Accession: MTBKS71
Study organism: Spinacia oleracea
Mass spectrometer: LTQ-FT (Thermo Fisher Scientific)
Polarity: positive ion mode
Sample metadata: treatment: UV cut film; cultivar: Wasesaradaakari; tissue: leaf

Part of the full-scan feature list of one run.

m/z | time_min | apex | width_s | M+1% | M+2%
383.078 | 7.25 | 1.1e4 | 13 | - | -
249.206 | 7.25 | 1.0e4 | 18 | - | -
666.177 | 7.31 | 2.8e4 | 9 | 26 | -
324.060 | 7.31 | 2.2e4 | 7 | - | -
789.750 | 7.31 | 2.1e4 | 23 | - | -
828.230 | 7.31 | 1.8e4 | 9 | - | -
425.262 | 7.31 | 1.6e4 | 9 | - | -
789.740 | 7.34 | 2.5e4 | 7 | - | -
502.571 | 7.34 | 1.9e4 | 5 | - | -
1105.631 | 7.34 | 1.8e4 | 18 | - | -
177.040 | 7.34 | 1.8e4 | 7 | - | -
177.039 | 7.34 | 1.8e4 | 7 | - | -
425.257 | 7.34 | 1.7e4 | 29 | - | -
614.242 | 7.34 | 1.4e4 | 9 | - | -
218.065 | 7.34 | 1.3e4 | 5 | - | -
619.220 | 7.34 | 1.0e4 | 9 | - | -
425.247 | 7.34 | 8.5e3 | 7 | - | -
691.008 | 7.34 | 8.2e3 | 11 | - | -
552.821 | 7.37 | 1.2e4 | 17 | - | -
811.919 | 7.37 | 1.2e4 | 17 | - | -
691.055 | 7.39 | 2.7e4 | 12 | - | -
614.272 | 7.39 | 2.7e4 | 11 | - | -
342.140 | 7.39 | 2.3e4 | 9 | - | -
802.320 | 7.39 | 1.9e4 | 7 | - | -
394.894 | 7.39 | 1.6e4 | 11 | - | -
425.271 | 7.39 | 1.5e4 | 12 | - | -
785.313 | 7.39 | 8.8e3 | 11 | - | -
691.044 | 7.42 | 2.6e4 | 18 | - | -
502.587 | 7.42 | 1.6e4 | 7 | - | -
425.266 | 7.42 | 1.5e4 | 7 | - | -
460.704 | 7.42 | 1.3e4 | 10 | - | -
377.042 | 7.42 | 1.2e4 | 22 | - | -
368.564 | 7.42 | 9.6e3 | 16 | - | -
159.112 | 7.42 | 8.7e3 | 11 | - | -
552.847 | 7.45 | 2.1e4 | 19 | - | -
789.773 | 7.45 | 2.0e4 | 9 | - | -
159.113 | 7.45 | 9.9e3 | 9 | - | -
425.277 | 7.45 | 9.8e3 | 17 | - | -
1218.777 | 7.48 | 1.4e4 | 9 | 58 | -
614.294 | 7.51 | 1.9e4 | 16 | - | -
1105.709 | 7.54 | 1.1e4 | 11 | - | -
921.427 | 7.57 | 9.7e3 | 11 | - | -
425.280 | 7.57 | 9.4e3 | 20 | - | -
263.017 | 7.57 | 9.0e3 | 18 | - | -
531.065 | 7.63 | 8.4e3 | 22 | - | -
382.083 | 7.66 | 1.4e4 | 18 | 27 | -
691.069 | 7.69 | 1.3e4 | 29 | - | -
981.475 | 7.69 | 8.7e3 | 57 | 107 | -
614.302 | 7.72 | 1.1e4 | 5 | - | -
789.789 | 7.72 | 8.4e3 | 29 | - | -
614.282 | 7.75 | 1.4e4 | 18 | - | -
552.857 | 7.75 | 1.2e4 | 25 | - | -
394.899 | 7.75 | 8.6e3 | 23 | - | -
1139.655 | 7.78 | 2.0e4 | 69 | 81 | -
382.083 | 7.78 | 1.2e4 | 20 | - | -
1105.677 | 7.78 | 8.6e3 | 9 | - | -
394.894 | 7.78 | 8.0e3 | 13 | - | -
263.017 | 7.81 | 1.0e4 | 22 | - | -
691.047 | 7.87 | 1.3e4 | 16 | - | -
614.267 | 7.87 | 1.2e4 | 22 | - | -
552.843 | 7.87 | 1.2e4 | 14 | - | -
789.764 | 7.87 | 1.1e4 | 14 | - | -
249.206 | 7.87 | 9.9e3 | 13 | - | -
394.890 | 7.87 | 8.4e3 | 18 | - | -
460.704 | 7.87 | 8.1e3 | 18 | - | -
502.584 | 7.87 | 8.1e3 | 18 | - | -
350.117 | 7.90 | 1.5e4 | 59 | 23 | -
614.260 | 7.96 | 9.9e3 | 7 | - | -
249.206 | 7.99 | 1.2e4 | 47 | 21 | -
614.275 | 8.08 | 1.2e4 | 20 | - | -
789.776 | 8.08 | 9.8e3 | 23 | - | -
691.069 | 8.11 | 1.0e4 | 7 | - | -
614.284 | 8.11 | 1.0e4 | 11 | - | -
236.184 | 8.11 | 9.1e3 | 22 | - | -
789.788 | 8.11 | 8.4e3 | 6 | - | -
552.858 | 8.11 | 8.2e3 | 11 | - | -
263.017 | 8.18 | 8.7e3 | 15 | - | -
377.042 | 8.34 | 1.6e4 | 244 | - | -
614.253 | 8.37 | 1.1e4 | 29 | - | -
552.831 | 8.37 | 1.0e4 | 46 | - | -
691.031 | 8.37 | 9.8e3 | 23 | - | -
789.747 | 8.37 | 9.4e3 | 46 | - | -
309.998 | 8.37 | 8.0e3 | 25 | - | -
236.184 | 8.47 | 8.8e3 | 53 | - | -
614.237 | 8.47 | 8.6e3 | 21 | - | -
552.824 | 8.53 | 9.5e3 | 16 | - | -
541.281 | 8.53 | 9.0e3 | 27 | - | -
308.001 | 8.53 | 8.4e3 | 34 | - | -
540.613 | 8.63 | 2.5e4 | 66 | 78 | -
350.117 | 8.69 | 1.3e4 | 32 | - | -
789.762 | 8.69 | 8.9e3 | 20 | - | -
552.840 | 8.72 | 9.5e3 | 28 | - | -
249.206 | 8.85 | 8.7e3 | 11 | - | -
691.044 | 8.88 | 1.1e4 | 46 | - | -
552.855 | 8.94 | 9.4e3 | 39 | - | -
614.290 | 8.97 | 1.1e4 | 9 | - | -
350.117 | 9.06 | 1.6e4 | 16 | - | -
691.052 | 9.06 | 1.4e4 | 45 | - | -
614.276 | 9.06 | 1.1e4 | 31 | - | -
552.846 | 9.06 | 1.0e4 | 25 | - | -
394.894 | 9.06 | 8.0e3 | 13 | - | -
540.948 | 9.15 | 1.3e4 | 27 | - | -
614.254 | 9.18 | 9.6e3 | 16 | - | -
789.747 | 9.18 | 9.1e3 | 7 | - | -
921.379 | 9.21 | 1.0e4 | 30 | - | -
502.583 | 9.21 | 8.5e3 | 9 | - | -
614.265 | 9.24 | 1.6e4 | 22 | - | -
691.041 | 9.24 | 1.6e4 | 14 | - | -
789.769 | 9.24 | 1.2e4 | 24 | - | -
650.208 | 9.24 | 1.1e4 | 7 | - | -
394.888 | 9.24 | 8.7e3 | 9 | - | -
425.264 | 9.24 | 8.5e3 | 28 | - | -
1105.647 | 9.24 | 8.4e3 | 22 | - | -
812.419 | 9.30 | 8.9e3 | 95 | - | -
785.314 | 9.36 | 1.1e4 | 52 | - | -
249.206 | 9.46 | 9.0e3 | 56 | - | -
236.184 | 9.52 | 8.2e3 | 32 | - | -
540.947 | 9.59 | 1.4e4 | 79 | - | -
789.765 | 9.59 | 9.1e3 | 14 | - | -
691.034 | 9.62 | 9.8e3 | 16 | - | -
350.117 | 9.65 | 1.5e4 | 27 | 23 | -
691.054 | 9.65 | 1.1e4 | 20 | - | -
810.387 | 9.68 | 9.0e3 | 184 | 87 | -
350.117 | 9.75 | 1.6e4 | 57 | 21 | -
1119.727 | 9.85 | 9.1e3 | 95 | - | -
691.059 | 9.98 | 1.2e4 | 10 | - | -
552.849 | 9.98 | 1.0e4 | 31 | - | -
249.206 | 10.08 | 8.2e3 | 23 | - | -
614.259 | 10.20 | 1.2e4 | 22 | - | -
691.036 | 10.20 | 1.0e4 | 16 | - | -
552.831 | 10.20 | 9.8e3 | 12 | - | -
236.184 | 10.20 | 9.7e3 | 45 | - | -
789.753 | 10.20 | 8.4e3 | 18 | - | -
249.206 | 10.24 | 8.2e3 | 18 | - | -
551.353 | 10.34 | 9.4e3 | 59 | - | -
614.305 | 10.43 | 1.2e4 | 10 | - | -
1118.724 | 10.43 | 1.2e4 | 100 | - | -
534.146 | 10.50 | 2.6e4 | 5 | - | -
614.284 | 10.53 | 2.7e4 | 7 | - | -
691.068 | 10.53 | 2.6e4 | 9 | - | -
552.857 | 10.53 | 2.2e4 | 7 | - | -
789.788 | 10.53 | 1.9e4 | 9 | - | -
425.278 | 10.53 | 1.8e4 | 7 | - | -
502.599 | 10.53 | 1.7e4 | 10 | - | -
1382.091 | 10.53 | 1.7e4 | 16 | - | -
1105.685 | 10.53 | 1.4e4 | 10 | - | -
921.417 | 10.53 | 1.4e4 | 9 | - | -
150.058 | 10.53 | 1.4e4 | 7 | - | -
368.575 | 10.53 | 1.2e4 | 11 | - | -
500.119 | 10.55 | 2.5e4 | 5 | - | -
394.898 | 10.55 | 1.2e4 | 18 | - | -
556.138 | 10.55 | 9.5e3 | 8 | - | -
278.573 | 10.58 | 2.6e4 | 14 | 21 | -
691.054 | 10.58 | 1.8e4 | 12 | - | -
789.771 | 10.58 | 1.4e4 | 14 | - | -
230.990 | 10.58 | 1.0e4 | 7 | - | -
502.588 | 10.58 | 1.0e4 | 33 | - | -
425.271 | 10.58 | 9.2e3 | 10 | - | -
691.044 | 10.61 | 1.6e4 | 21 | - | -
614.264 | 10.61 | 1.6e4 | 17 | - | -
552.846 | 10.61 | 1.6e4 | 8 | - | -
906.431 | 10.61 | 1.6e4 | 52 | - | -
374.586 | 10.61 | 1.2e4 | 10 | - | -
921.391 | 10.61 | 1.0e4 | 14 | - | -
460.703 | 10.61 | 8.7e3 | 14 | - | -
428.576 | 10.64 | 2.0e4 | 9 | 37 | -
620.603 | 10.64 | 1.2e4 | 9 | 38 | -
325.043 | 10.64 | 9.8e3 | 7 | - | -
210.061 | 10.67 | 2.2e4 | 14 | - | -
210.060 | 10.67 | 1.9e4 | 10 | - | -
691.031 | 10.67 | 1.4e4 | 14 | - | -
614.253 | 10.67 | 1.4e4 | 12 | - | -
552.829 | 10.67 | 1.2e4 | 10 | - | -
789.744 | 10.67 | 1.2e4 | 9 | - | -
502.574 | 10.67 | 9.3e3 | 10 | - | -
524.590 | 10.67 | 9.1e3 | 9 | - | -
517.071 | 10.70 | 1.7e4 | 10 | - | -
234.061 | 10.70 | 1.6e4 | 14 | - | -
394.885 | 10.70 | 1.0e4 | 9 | - | -
460.698 | 10.70 | 9.2e3 | 12 | - | -
425.261 | 10.70 | 8.8e3 | 22 | - | -
437.973 | 10.72 | 1.2e4 | 38 | - | -
789.757 | 10.72 | 1.1e4 | 14 | - | -
769.116 | 10.75 | 2.4e4 | 31 | 32 | -
193.034 | 10.75 | 1.4e4 | 32 | - | -
577.089 | 10.75 | 1.3e4 | 29 | - | -
786.143 | 10.75 | 1.2e4 | 32 | - | -
402.088 | 10.78 | 2.4e4 | 38 | - | -
193.034 | 10.78 | 1.3e4 | 5 | - | -
460.713 | 10.78 | 8.6e3 | 14 | - | -
394.896 | 10.78 | 8.5e3 | 20 | - | -
425.272 | 10.78 | 8.1e3 | 7 | - | -
542.145 | 10.81 | 1.8e4 | 36 | - | -
691.054 | 10.81 | 1.6e4 | 15 | - | -
614.272 | 10.81 | 1.4e4 | 14 | - | -
438.981 | 10.81 | 1.2e4 | 41 | - | -
631.009 | 10.81 | 8.4e3 | 36 | - | -
921.393 | 10.81 | 8.1e3 | 14 | - | -
210.061 | 10.84 | 2.6e4 | 13 | 10 | -
552.846 | 10.84 | 1.2e4 | 15 | - | -
